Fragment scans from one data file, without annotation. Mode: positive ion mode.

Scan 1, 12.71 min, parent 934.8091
mz: [64.9609, 127.1323, 413.7158, 553.0029, 601.5170, 603.5369, 617.5149, 670.0685]
abundance: [17, 25, 24, 27, 100, 48, 30, 25]

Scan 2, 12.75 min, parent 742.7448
mz: [56.9924, 59.0494, 100.9912, 142.9484, 166.7912, 426.8318, 467.7061, 510.7669, 528.7781, 546.7935, 550.9376]
abundance: [6, 9, 6, 7, 6, 10, 7, 35, 100, 60, 8]

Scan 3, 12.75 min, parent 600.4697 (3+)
mz: [133.0858, 177.1121, 284.8889, 386.8369, 404.8475, 415.2536, 600.4675]
abundance: [19, 11, 5, 40, 100, 43, 5]

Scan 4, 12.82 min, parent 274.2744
mz: [77.0403, 88.0757, 91.3660, 274.2740]
abundance: [1, 1, 2, 100]

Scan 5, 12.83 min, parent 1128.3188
mz: [91.0576, 149.0451, 167.0553, 221.0843, 225.0430, 239.0950, 281.0511, 285.0095, 295.1027, 299.0618, 341.0176, 344.9768, 355.0700, 359.0286, 369.1223, 400.9839, 415.0370, 418.9940, 429.0889]
abundance: [6, 21, 14, 25, 28, 53, 14, 14, 9, 64, 13, 5, 100, 54, 4, 5, 16, 5, 47]

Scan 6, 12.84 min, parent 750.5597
mz: [88.1122]
abundance: [100]

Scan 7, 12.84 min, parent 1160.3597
mz: [237.0792, 238.0807, 239.0769, 311.0983]
abundance: [100, 22, 17, 5]

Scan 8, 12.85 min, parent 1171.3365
mz: [122.1257, 129.9354, 241.2349, 554.9864, 690.6133]
abundance: [94, 78, 87, 100, 99]

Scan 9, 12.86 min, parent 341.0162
mz: [73.0470, 91.0574, 281.0511, 299.0617, 324.9863, 341.0175]
abundance: [82, 30, 23, 100, 28, 58]

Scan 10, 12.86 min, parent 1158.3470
mz: [115.1209, 216.7864, 237.0791, 735.1351]
abundance: [4, 4, 100, 5]

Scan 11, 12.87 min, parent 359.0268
mz: [73.0469, 91.0571, 146.9064, 177.0882, 207.0990, 243.1690, 260.8998, 283.1491, 293.8371, 299.0623, 309.1622, 324.9863, 341.0176, 342.9977, 344.9761, 359.0284]
abundance: [12, 2, 2, 31, 36, 2, 3, 3, 2, 8, 2, 4, 25, 3, 4, 100]

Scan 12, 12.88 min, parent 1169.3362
mz: [103.1276, 109.8719, 290.0041, 324.8763, 443.7049, 572.7341]
abundance: [93, 88, 90, 88, 98, 100]

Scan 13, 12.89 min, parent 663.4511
mz: [439.2036, 495.2659, 551.3285, 594.9482, 607.3862, 663.4494]
abundance: [18, 100, 83, 4, 45, 5]

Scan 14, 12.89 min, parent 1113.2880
mz: [107.0277, 116.1198, 121.8787, 184.9257, 299.7010, 355.0709, 359.0245, 428.2356, 470.8469, 551.8017, 592.2297]
abundance: [61, 67, 54, 76, 81, 92, 100, 77, 77, 76, 73]

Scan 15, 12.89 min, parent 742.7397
mz: [78.8935, 107.9639, 175.9176, 426.8259, 510.7664, 528.7779, 546.5110, 546.7906]
abundance: [5, 6, 7, 13, 53, 100, 9, 59]

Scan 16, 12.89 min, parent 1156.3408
mz: [112.0401, 335.1187, 339.0604, 339.8115, 628.0367, 1101.2793]
abundance: [77, 90, 87, 100, 95, 92]

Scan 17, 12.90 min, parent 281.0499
mz: [73.0465, 221.0845, 239.0951, 265.0209, 281.0511]
abundance: [2, 27, 44, 7, 100]

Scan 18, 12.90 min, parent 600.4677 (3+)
mz: [133.0862, 177.1122, 386.8382, 404.8479, 415.2532, 600.4664, 1022.0287]
abundance: [23, 7, 24, 100, 42, 7, 4]

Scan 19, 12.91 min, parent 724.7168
mz: [60.0446, 149.8298, 156.0094, 159.9175, 203.0200, 320.3277, 338.3431, 355.3377, 559.5452, 666.1097, 688.6796, 706.7106, 724.7065]
abundance: [44, 8, 10, 10, 11, 12, 20, 9, 11, 10, 12, 100, 15]

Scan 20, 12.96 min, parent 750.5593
mz: [88.1122]
abundance: [100]

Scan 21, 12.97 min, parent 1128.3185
mz: [149.0449, 167.0551, 221.0845, 225.0439, 239.0947, 281.0512, 285.0106, 295.1041, 299.0619, 341.0174, 355.0699, 358.9875, 359.0279, 415.0370, 429.0893]
abundance: [22, 15, 22, 24, 51, 17, 14, 8, 67, 11, 100, 4, 44, 12, 48]

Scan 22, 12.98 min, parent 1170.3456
mz: [158.1831, 549.2068, 712.8741, 834.3226, 850.8630]
abundance: [92, 100, 100, 96, 91]

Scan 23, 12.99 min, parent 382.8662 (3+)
mz: [142.9480, 164.9301, 244.8968, 262.9069, 266.8783, 284.8889, 364.8547]
abundance: [8, 69, 5, 16, 40, 100, 5]

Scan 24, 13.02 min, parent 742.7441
mz: [294.0878, 448.8073, 510.7661, 528.7777, 546.7878, 556.4310]
abundance: [7, 9, 44, 100, 70, 8]

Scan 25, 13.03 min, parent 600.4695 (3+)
mz: [133.0856, 177.1118, 284.8878, 386.8367, 404.8478, 415.2559, 600.4650]
abundance: [15, 10, 5, 28, 100, 31, 5]

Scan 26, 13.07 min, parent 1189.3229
mz: [104.0827, 221.0835, 225.0430, 239.0956, 240.0947, 250.2430, 281.0526, 285.0095, 299.0624, 328.2039, 355.0707, 356.0713, 359.0292, 360.0291, 372.6770, 379.8376, 391.2371, 399.3084, 415.0354, 429.0886]
abundance: [12, 27, 20, 55, 14, 14, 15, 13, 97, 12, 100, 27, 84, 16, 16, 13, 12, 14, 16, 50]

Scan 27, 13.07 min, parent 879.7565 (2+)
mz: [201.1866, 223.0630, 225.0428, 269.5826, 281.0523, 285.0105, 299.0607, 300.0633, 321.0006, 341.0163, 355.0696, 356.0706, 357.0677, 359.0262, 360.0267, 361.0249, 371.1021, 372.1044, 429.0872, 430.0911, 689.0511, 709.7058]
abundance: [4, 11, 10, 5, 8, 31, 39, 10, 5, 9, 100, 41, 29, 38, 6, 8, 11, 7, 15, 6, 5, 5]

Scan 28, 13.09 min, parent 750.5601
mz: [88.1122]
abundance: [100]

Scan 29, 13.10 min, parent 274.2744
mz: [65.9910, 274.2740]
abundance: [1, 100]

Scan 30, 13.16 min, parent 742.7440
mz: [59.0492, 83.9088, 219.8901, 263.9052, 293.2951, 448.8130, 510.7674, 528.7795, 540.8809, 546.7863]
abundance: [7, 6, 8, 6, 6, 9, 58, 100, 8, 90]

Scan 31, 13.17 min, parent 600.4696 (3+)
mz: [133.0856, 177.1121, 284.8895, 386.8383, 404.8484, 415.2549, 600.4675, 887.2571, 1024.3732, 1216.7125, 1431.6136]
abundance: [16, 7, 6, 32, 100, 43, 7, 4, 4, 4, 4]

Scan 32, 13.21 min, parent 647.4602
mz: [336.9137, 441.2923, 647.4584]
abundance: [3, 10, 100]

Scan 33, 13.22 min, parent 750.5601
mz: [88.1122]
abundance: [100]

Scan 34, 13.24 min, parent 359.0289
mz: [73.0470, 91.0576, 96.8864, 177.0882, 207.0988, 283.1516, 299.0625, 324.9856, 331.8008, 338.1869, 341.0173, 344.9756, 359.0282]
abundance: [8, 2, 1, 31, 34, 2, 3, 3, 2, 2, 25, 2, 100]

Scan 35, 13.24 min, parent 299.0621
mz: [71.6382, 77.2980, 82.1723, 146.6680, 190.2875, 281.0511, 292.7912, 299.0617]
abundance: [2, 2, 2, 2, 2, 30, 2, 100]

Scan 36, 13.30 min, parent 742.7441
mz: [59.0495, 60.9396, 82.0967, 185.8022, 205.0984, 376.4354, 408.8204, 426.8262, 448.8098, 492.7565, 510.7662, 528.7805, 546.7926]
abundance: [7, 7, 6, 8, 9, 8, 10, 15, 13, 10, 51, 100, 70]

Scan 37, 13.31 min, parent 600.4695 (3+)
mz: [133.0860, 177.1121, 284.8890, 386.8381, 404.8475, 415.2534, 600.4702, 1061.6436]
abundance: [25, 14, 6, 41, 100, 44, 11, 4]

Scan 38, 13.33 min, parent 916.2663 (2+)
mz: [223.0636, 225.0425, 281.0510, 285.0093, 297.0837, 299.0615, 300.0627, 341.0168, 355.0699, 356.0693, 357.0690, 359.0284, 360.0300, 371.1017, 429.0884, 430.0904, 524.8058]
abundance: [16, 10, 9, 31, 4, 49, 5, 10, 100, 28, 13, 36, 9, 19, 22, 11, 5]

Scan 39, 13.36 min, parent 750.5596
mz: [88.1122]
abundance: [100]

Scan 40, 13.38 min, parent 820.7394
mz: [121.8847, 148.9901, 175.8880, 260.0280, 418.0578]
abundance: [100, 86, 88, 96, 96]

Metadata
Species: Homo sapiens
Mass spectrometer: Thermo Q Exactive Orbitrap
Run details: extract: butanol-methanol (1:1); method: positive polarity, reversed-phase C18; material: LNCaP AI cells; chromatography: Reversed phase; Acquity CSH C18 (100 x 2.1mm, 1.7um)
Study: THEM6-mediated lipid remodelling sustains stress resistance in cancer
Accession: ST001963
